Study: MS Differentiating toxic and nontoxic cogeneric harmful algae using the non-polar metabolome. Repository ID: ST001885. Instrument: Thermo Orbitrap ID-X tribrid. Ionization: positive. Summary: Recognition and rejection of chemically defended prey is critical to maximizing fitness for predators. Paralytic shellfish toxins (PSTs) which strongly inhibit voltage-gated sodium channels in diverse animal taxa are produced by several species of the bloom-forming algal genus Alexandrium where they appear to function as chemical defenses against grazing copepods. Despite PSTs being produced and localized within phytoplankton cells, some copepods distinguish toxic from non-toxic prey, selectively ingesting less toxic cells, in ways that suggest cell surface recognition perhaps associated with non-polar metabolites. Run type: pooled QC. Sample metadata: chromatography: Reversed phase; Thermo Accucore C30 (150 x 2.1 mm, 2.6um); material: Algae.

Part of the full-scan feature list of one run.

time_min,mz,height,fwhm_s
7.51,492.405,1.6e6,24
7.51,734.588,1.2e6,2
7.51,717.561,5.6e5,2
7.52,923.854,3.5e6,3
7.52,897.694,1.9e6,3
7.52,1591.175,7.5e5,6
7.53,836.749,4.6e6,4
7.53,962.817,4.4e6,4
7.53,878.723,3.7e6,5
7.53,976.833,2.9e6,3
7.53,937.870,2.4e6,4
7.53,920.770,1.5e6,3
7.53,934.843,1.1e6,5
7.53,974.875,7.7e5,4
7.54,890.781,2.8e6,6
7.54,947.710,2.4e6,6
7.54,1444.062,2.1e6,4
7.54,970.786,1.6e6,6
7.54,960.859,1.3e6,4
7.54,1765.429,1.3e6,4
7.54,1791.443,1.2e6,3
7.54,948.859,6.7e5,3
7.55,1013.836,4.1e6,4
7.55,928.739,3.7e6,4
7.55,1026.848,3.3e6,4
7.55,1841.460,7.1e5,5
7.55,1292.405,6.5e5,3
7.55,931.758,6.4e5,6
7.55,1593.182,5.8e5,6
7.56,864.765,3.4e6,4
7.56,819.727,1.6e6,2
7.56,980.770,1.6e6,4
7.56,1495.471,1.0e6,3
7.56,838.750,9.3e5,5
7.56,1044.801,9.2e5,5
7.56,935.847,8.3e5,6
7.56,1815.443,8.3e5,4
7.56,1770.384,8.2e5,7
7.56,1694.352,8.0e5,4
7.56,1494.469,5.4e5,4
7.57,795.647,4.6e6,4
7.57,1451.402,2.5e6,3
7.57,1689.397,2.1e6,4
7.57,1872.483,2.1e6,4
7.57,1739.413,1.9e6,3
7.57,1470.077,1.6e6,4
7.57,1715.411,1.6e6,6
7.57,1871.483,1.0e6,6
7.57,1466.418,8.3e5,3
7.57,1476.203,6.9e5,4
7.58,818.724,3.3e6,4
7.58,1613.366,3.0e6,3
7.58,904.739,2.2e6,5
7.58,173.449,1.0e6,4
7.58,1563.351,8.5e5,3
7.58,1745.372,7.9e5,3
7.58,1452.423,6.4e5,3
7.59,898.786,3.2e6,4
7.59,954.754,2.0e6,6
7.59,1618.321,1.3e6,3
7.59,848.734,9.4e5,4
7.59,495.441,9.3e5,4
7.59,1713.397,5.5e5,2
7.60,868.739,4.0e6,3
7.60,1663.381,3.2e6,3
7.60,828.708,1.9e6,4
7.60,819.648,1.9e6,4
7.60,802.692,1.5e6,4
7.60,1668.337,1.3e6,4
7.60,898.749,1.3e6,3
7.60,896.770,1.3e6,4
7.60,846.754,1.3e6,3
7.60,1637.366,1.3e6,4
7.60,812.734,6.7e5,4
7.61,726.661,1.2e6,4
7.61,1407.137,9.4e5,3
7.62,1433.153,2.5e6,4
7.62,994.786,2.3e6,2
7.62,752.677,1.5e6,4
7.62,832.697,1.1e6,4
7.62,900.744,1.3e6,4
7.62,866.778,8.4e5,5
7.62,1520.093,6.6e5,4
7.63,736.718,1.9e6,3
7.63,1459.168,1.2e6,4
7.63,837.839,1.2e6,4
7.63,1792.447,1.2e6,4
7.64,897.694,4.4e6,5
7.64,920.770,2.8e6,4
7.64,1817.459,2.3e6,3
7.64,823.823,1.6e6,3
7.64,1767.443,1.5e6,6
7.64,1515.231,1.1e6,3
7.64,1867.476,1.1e6,3
7.64,948.801,1.0e6,3
7.64,1455.032,1.0e6,5
7.64,1822.415,7.8e5,4
7.64,1846.485,7.1e5,3
7.65,1489.216,1.4e6,4
7.65,1893.491,1.1e6,3
7.65,1946.502,9.4e5,6
7.65,1773.402,8.0e5,6
7.65,1920.509,6.0e5,3
7.66,974.729,2.9e6,4
7.66,1843.474,1.3e6,3
7.66,910.807,7.8e5,3
7.66,998.808,6.1e5,3
7.66,1025.836,5.8e5,2
7.67,1120.833,4.0e6,3
7.67,878.724,1.4e6,4
7.67,1496.093,1.3e6,3
7.67,1742.431,1.0e6,6
7.67,772.649,9.2e5,3
7.67,1020.802,8.5e5,4
7.67,1568.489,8.4e5,3
7.67,930.755,7.5e5,11
7.67,1484.093,7.0e5,5
7.68,854.723,2.1e6,9
7.68,778.692,1.5e6,5
7.68,1525.421,1.3e6,4
7.68,1458.077,1.2e6,5
7.68,1572.487,7.1e5,3
7.68,1367.423,7.0e5,2
7.69,821.663,4.2e6,3
7.69,847.679,3.7e6,3
7.69,1647.356,7.7e5,3
7.70,1433.015,4.3e6,3
7.70,845.733,2.8e6,4
7.70,1572.124,2.5e6,4
7.70,1132.854,1.2e6,7
7.70,890.781,1.1e6,7
7.70,1547.112,1.1e6,3
7.70,1697.053,8.0e5,3
7.70,875.701,6.9e5,2
7.70,1615.383,6.7e5,3
7.70,1039.888,6.3e5,3
7.70,788.749,6.1e5,2
7.70,846.736,5.5e5,11
7.71,855.727,1.4e6,9
7.71,880.739,1.4e6,8
7.71,1667.412,1.1e6,5
7.71,1546.108,6.6e5,3
7.71,875.854,6.6e5,3
7.72,1743.442,1.4e6,7
7.72,753.695,5.5e5,3
7.72,766.708,5.4e5,6
7.73,1769.458,3.1e6,4
7.73,1029.867,2.7e6,6
7.73,1717.429,1.8e6,5
7.73,949.726,1.3e6,6
7.73,940.796,1.1e6,5
7.73,1824.430,7.6e5,7
7.73,682.613,5.5e5,3
7.74,947.779,2.3e6,6
7.74,974.817,1.9e6,4
7.74,1793.460,1.6e6,3
7.74,972.802,1.4e6,3
7.74,1050.849,6.1e5,5
7.74,1845.490,2.9e6,3
7.74,999.741,2.8e6,6
7.74,902.760,2.4e6,4
7.74,173.448,1.7e6,4
7.74,752.692,1.1e6,4
7.74,1641.397,1.0e6,6
7.74,1874.446,1.0e6,4
7.74,1592.385,7.8e5,4
7.74,1691.413,7.6e5,3
7.74,960.802,7.0e5,6
7.74,1972.542,6.6e5,4
7.74,1952.486,6.2e5,4
7.74,959.782,5.9e5,4
7.74,955.843,5.6e5,8
7.75,1919.506,4.6e6,4
7.75,1895.506,4.3e6,4
7.75,1028.864,3.5e6,6
7.75,1945.522,3.2e6,3
7.75,824.770,2.8e6,5
7.75,1024.833,1.9e6,4
7.75,1021.796,1.4e6,3
7.75,850.786,1.1e6,5
7.75,1796.475,9.9e5,6
7.75,956.771,9.8e5,4
7.75,1030.871,8.6e5,6
7.75,573.488,7.6e5,4
7.75,1011.821,7.0e5,4
7.75,1010.817,6.8e5,6
7.75,941.800,6.6e5,5
7.75,824.734,6.6e5,4
7.76,836.771,3.0e6,4
7.76,745.632,1.4e6,4
7.76,623.503,8.1e5,4
7.76,1017.858,7.3e5,5
7.76,1435.157,6.3e5,6
7.76,1110.869,6.2e5,7
7.77,1134.870,2.3e6,6
7.77,1023.821,1.5e6,6
7.77,881.743,1.2e6,7
7.77,1001.747,1.1e6,4
7.77,1875.449,1.0e6,4
7.77,998.809,9.9e5,4
